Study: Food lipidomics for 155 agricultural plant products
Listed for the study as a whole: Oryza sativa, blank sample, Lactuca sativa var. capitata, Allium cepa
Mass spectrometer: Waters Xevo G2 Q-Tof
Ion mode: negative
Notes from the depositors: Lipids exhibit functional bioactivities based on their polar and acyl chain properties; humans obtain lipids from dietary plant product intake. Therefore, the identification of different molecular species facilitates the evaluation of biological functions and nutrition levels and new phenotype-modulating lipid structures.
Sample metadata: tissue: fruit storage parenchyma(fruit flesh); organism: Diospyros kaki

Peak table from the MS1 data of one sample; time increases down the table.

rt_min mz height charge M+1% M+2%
8.22 697.476 3.6e2 - - -
8.22 221.844 2.1e2 - - -
8.23 195.811 3.8e2 - - -
8.23 344.188 2.0e2 - - -
8.23 123.053 1.2e2 - - -
8.24 243.898 3.5e2 - - -
8.24 695.470 2.4e2 - - -
8.24 199.805 2.0e2 - - -
8.24 219.847 3.4e2 - - -
8.24 669.446 1.9e2 - - -
8.24 670.469 9.6e1 - - -
8.25 106.042 2.6e2 - - -
8.26 322.714 3.5e2 - - -
8.26 318.713 2.7e2 - - -
8.26 101.934 2.2e2 - - -
8.27 219.846 3.5e2 - - -
8.27 146.967 2.8e2 - - -
8.27 137.031 1.4e2 - - -
8.27 119.025 1.2e2 - - -
8.27 136.051 2.1e2 - - -
8.27 300.210 1.5e2 - - -
8.27 106.037 1.2e2 - - -
8.28 101.938 2.3e2 - - -
8.28 119.949 1.2e2 - - -
8.28 130.042 1.7e2 - - -
8.29 134.037 1.7e2 - - -
8.29 144.879 3.9e2 - - -
8.29 322.718 2.4e2 - - -
8.29 261.888 1.5e2 - - -
8.29 191.858 1.3e2 - - -
8.29 324.714 1.7e2 - - -
8.29 121.042 1.2e2 - - -
8.29 157.933 1.0e2 - - -
8.30 195.812 3.4e2 - - -
8.30 137.009 1.5e2 - - -
8.31 142.880 3.5e2 - - -
8.31 695.470 2.4e2 - - -
8.31 137.031 1.6e2 - - -
8.32 142.886 2.5e2 - - -
8.32 671.477 2.1e2 - - -
8.33 101.932 3.9e2 - - -
8.33 669.460 3.4e2 - - -
8.33 159.976 2.1e2 - - -
8.33 133.013 1.7e2 - - -
8.34 107.027 1.5e2 - - -
8.34 219.843 3.9e2 - - -
8.34 243.898 2.2e2 - - -
8.34 257.820 1.0e2 - - -
8.34 195.813 4.7e2 - - -
8.34 243.956 1.8e2 - - -
8.35 134.895 1.3e2 - - -
8.36 197.811 4.7e2 - - -
8.37 199.807 1.2e2 - - -
8.37 144.882 4.0e2 - - -
8.38 144.927 3.4e2 - - -
8.38 136.047 1.1e2 - - -
8.38 219.849 3.6e2 - - -
8.38 148.052 1.6e2 - - -
8.39 322.712 3.0e2 - - -
8.39 101.932 2.7e2 - - -
8.39 162.895 1.1e2 - - -
8.39 319.229 2.2e2 - - -
8.39 142.884 2.6e2 - - -
8.39 695.473 2.3e2 - - -
8.40 133.015 1.7e2 - - -
8.40 124.050 1.6e2 - - -
8.40 146.966 3.4e2 - - -
8.41 144.881 3.8e2 - - -
8.41 107.025 2.9e2 - - -
8.41 134.895 2.1e2 - - -
8.41 243.896 1.7e2 - - -
8.41 169.876 1.7e2 - - -
8.42 200.865 2.7e2 - - -
8.42 669.452 1.7e2 - - -
8.42 119.023 1.4e2 - - -
8.42 144.883 2.2e2 - - -
8.43 299.202 4.6e2 - - -
8.43 136.050 2.3e2 - - -
8.44 219.844 3.8e2 - - -
8.44 324.715 3.4e2 - - -
8.44 102.931 1.2e2 - - -
8.44 430.637 1.2e2 - - -
8.44 130.987 1.2e2 - - -
8.44 146.877 1.3e2 - - -
8.46 106.043 2.3e2 - - -
8.46 221.849 2.2e2 - - -
8.46 148.051 2.0e2 - - -
8.47 195.810 3.4e2 - - -
8.47 162.889 1.5e2 - - -
8.47 123.054 2.0e2 - - -
8.47 101.936 1.7e2 - - -
8.47 173.050 9.9e1 - - -
8.48 185.913 1.0e2 - - -
8.49 671.478 1.1e2 - - -
8.49 142.880 4.1e2 - - -
8.49 130.042 3.9e2 - - -
8.49 669.467 2.0e2 - - -
8.49 121.044 1.4e2 - - -
8.50 137.005 1.7e2 - - -
8.51 197.808 3.4e2 - - -
8.51 133.014 2.0e2 - - -
8.51 134.897 1.4e2 - - -
8.51 195.813 3.7e2 - - -
8.51 695.461 2.8e2 - - -
8.51 157.053 1.0e2 - - -
8.52 101.933 2.2e2 - - -
8.52 144.878 4.6e2 - - -
8.52 146.962 2.8e2 - - -
8.53 320.715 3.6e2 - - -
8.53 116.931 1.1e2 - - -
8.53 121.040 1.5e2 - - -
8.54 243.901 2.8e2 - - -
8.54 189.864 1.0e2 - - -
8.57 144.882 3.8e2 - - -
8.57 133.042 3.5e2 - - -
8.57 134.037 2.2e2 - - -
8.57 257.821 1.9e2 - - -
8.57 133.012 4.5e2 - - -
8.57 136.051 1.7e2 - - -
8.57 137.011 1.7e2 - - -
8.58 199.806 2.5e2 - - -
8.58 182.836 1.3e2 - - -
8.58 200.855 1.1e2 - - -
8.59 322.720 3.5e2 - - -
8.59 255.822 1.5e2 - - -
8.59 142.882 2.8e2 - - -
8.60 101.935 2.6e2 - - -
8.60 691.430 1.4e2 - - -
8.60 146.967 3.8e2 - - -
8.60 157.933 1.2e2 - - -
8.60 697.488 1.1e2 - - -
8.60 197.806 3.9e2 - - -
8.61 200.860 1.7e2 - - -
8.61 139.011 9.6e1 - - -
8.62 195.815 2.7e2 - - -
8.63 159.977 3.0e2 - - -
8.64 130.038 4.2e2 - - -
8.64 344.183 1.4e2 - - -
8.64 157.928 1.2e2 - - -
8.65 219.847 4.6e2 - - -
8.65 671.474 1.2e2 - - -
8.65 695.472 3.3e2 - - -
8.65 144.924 2.2e2 - - -
8.65 181.932 1.2e2 - - -
8.66 221.842 2.6e2 - - -
8.66 119.025 1.1e2 - - -
8.66 195.810 2.1e2 - - -
8.66 182.838 2.1e2 - - -
8.67 320.716 3.5e2 - - -
8.67 255.818 1.7e2 - - -
8.68 134.036 1.7e2 - - -
8.69 162.841 1.2e2 - - -
8.69 197.809 3.0e2 - - -
8.69 119.946 2.0e2 - - -
8.70 200.856 1.2e2 - - -
8.71 695.467 3.0e2 - - -
8.72 133.014 2.8e2 - - -
8.73 144.883 2.2e2 - - -
8.73 144.879 4.4e2 - - -
8.73 322.714 3.5e2 - - -
8.73 221.842 2.7e2 - - -
8.73 255.825 2.0e2 - - -
8.73 195.813 2.5e2 - - -
8.73 106.042 2.3e2 - - -
8.73 243.906 1.7e2 - - -
8.74 109.044 4.0e2 - - -
8.75 243.902 3.3e2 - - -
8.75 142.880 3.0e2 - - -
8.76 288.757 1.8e2 - - -
8.76 221.839 3.0e2 - - -
8.77 221.845 2.9e2 - - -
8.77 671.469 2.6e2 - - -
8.77 139.007 1.8e2 - - -
8.78 146.965 4.3e2 - - -
8.78 139.004 1.5e2 - - -
8.78 144.923 1.2e2 - - -
8.78 299.204 4.6e2 - - -
8.78 146.961 4.4e2 - - -
8.78 231.946 2.4e2 - - -
8.78 695.444 2.3e2 - - -
8.78 102.936 1.7e2 - - -
8.78 161.909 1.4e2 - - -
8.78 257.820 2.3e2 - - -
8.78 123.056 1.5e2 - - -
8.79 669.446 2.2e2 - - -
8.79 189.862 1.3e2 - - -
8.80 199.803 2.0e2 - - -
8.80 142.882 2.4e2 - - -
8.80 187.941 1.6e2 - - -
8.80 107.022 1.2e2 - - -
8.81 219.842 2.3e2 - - -
8.81 671.465 1.6e2 - - -
8.81 124.054 1.4e2 - - -
8.81 146.876 1.3e2 - - -
8.81 180.860 1.2e2 - - -
8.81 101.935 1.2e2 - - -
8.82 133.016 2.3e2 - - -
8.82 255.816 1.4e2 - - -
8.83 695.472 1.7e2 - - -
8.83 278.925 1.1e2 - - -
